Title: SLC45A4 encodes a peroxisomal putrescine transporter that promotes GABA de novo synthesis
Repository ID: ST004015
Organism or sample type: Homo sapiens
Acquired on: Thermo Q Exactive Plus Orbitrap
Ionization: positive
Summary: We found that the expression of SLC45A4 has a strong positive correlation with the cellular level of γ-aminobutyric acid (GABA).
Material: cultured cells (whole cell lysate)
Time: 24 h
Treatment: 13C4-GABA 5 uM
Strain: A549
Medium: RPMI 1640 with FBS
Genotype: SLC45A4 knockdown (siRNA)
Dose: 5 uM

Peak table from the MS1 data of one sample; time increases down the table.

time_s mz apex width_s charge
166 202.013 3.7e4 44 -
166 316.321 3.0e4 9 -
166 166.054 1.4e5 64 -
166 183.032 6.0e4 59 -
167 145.133 3.2e4 62 -
169 185.080 3.2e4 109 -
169 167.055 4.3e4 58 -
170 282.932 4.2e4 47 -
170 159.016 4.0e4 59 -
170 249.999 5.9e4 13 -
170 535.883 3.1e4 4 -
171 322.005 3.5e4 52 -
171 290.976 3.1e4 10 -
171 184.045 1.9e5 62 -
172 268.103 5.7e4 9 -
172 142.976 3.8e4 50 -
172 181.133 3.0e4 13 -
172 184.133 3.1e4 24 -
172 132.987 3.0e4 10 -
173 282.013 6.8e4 59 -
173 101.079 3.0e4 28 -
173 158.972 5.1e4 60 -
175 157.049 5.9e4 210 -
175 130.123 3.1e4 29 -
176 535.882 4.6e4 4 -
176 538.880 4.1e4 3 -
177 137.046 1.1e5 8 -
177 186.043 3.5e4 55 -
179 245.042 3.2e4 30 -
179 227.069 3.4e4 56 -
179 114.066 2.1e5 10 -
179 168.052 3.4e4 59 -
180 168.025 3.8e4 45 -
180 229.068 3.2e4 51 -
180 225.072 1.7e5 62 -
180 323.039 9.5e4 62 -
180 213.970 4.4e4 54 -
180 239.019 7.3e4 52 -
180 240.003 3.4e4 49 -
181 84.064 3.1e4 62 -
181 265.176 3.0e4 60 -
182 296.243 4.4e4 57 -
182 280.953 8.4e4 56 -
182 455.979 3.9e4 53 -
182 116.107 1.3e5 11 -
182 142.035 1.0e5 62 -
182 325.019 3.7e4 42 -
183 578.905 2.5e5 1 -
183 214.987 2.2e5 2 -
183 552.910 2.1e5 2 -
183 569.936 1.4e5 1 -
183 535.883 8.8e4 2 -
183 256.014 4.8e4 3 -
183 341.991 4.6e4 50 -
184 202.056 5.0e4 61 -
184 209.052 3.3e4 31 -
184 197.992 3.0e4 39 -
185 225.029 1.9e5 56 -
185 281.029 8.0e4 54 -
185 238.943 3.9e4 48 -
185 140.107 3.0e4 53 -
186 238.937 6.9e4 3 -
186 314.923 3.9e4 2 -
186 355.949 3.7e4 2 -
186 142.123 3.1e4 161 -
186 256.984 4.7e4 3 -
187 272.962 3.5e4 1 -
187 197.960 2.3e5 4 -
187 238.987 5.6e4 5 -
187 331.905 5.6e4 3 -
187 538.880 3.9e4 6 -
187 156.934 3.7e4 3 -
188 298.995 8.0e4 5 -
188 199.957 7.3e4 4 -
188 300.992 3.5e4 3 -
188 214.892 3.4e4 2 -
188 102.034 3.4e4 134 -
188 153.090 3.2e4 6 -
188 214.942 2.5e5 6 -
188 233.871 1.1e5 4 -
188 231.874 1.1e5 4 -
188 273.946 7.9e4 4 -
188 190.848 7.2e4 4 -
188 316.970 5.6e4 4 -
188 309.857 5.1e4 3 -
188 333.902 4.6e4 2 -
188 235.868 3.9e4 4 -
188 297.935 3.6e4 4 -
188 291.830 3.3e4 3 -
188 173.916 2.5e5 4 -
188 314.973 1.9e5 4 -
188 216.939 1.7e5 5 -
188 175.913 1.5e5 5 -
188 80.948 1.3e5 6 -
188 192.845 6.4e4 3 -
188 307.860 4.7e4 3 -
188 218.936 3.3e4 3 -
189 326.839 7.6e4 3 -
189 324.842 5.4e4 3 -
189 328.836 4.4e4 2 -
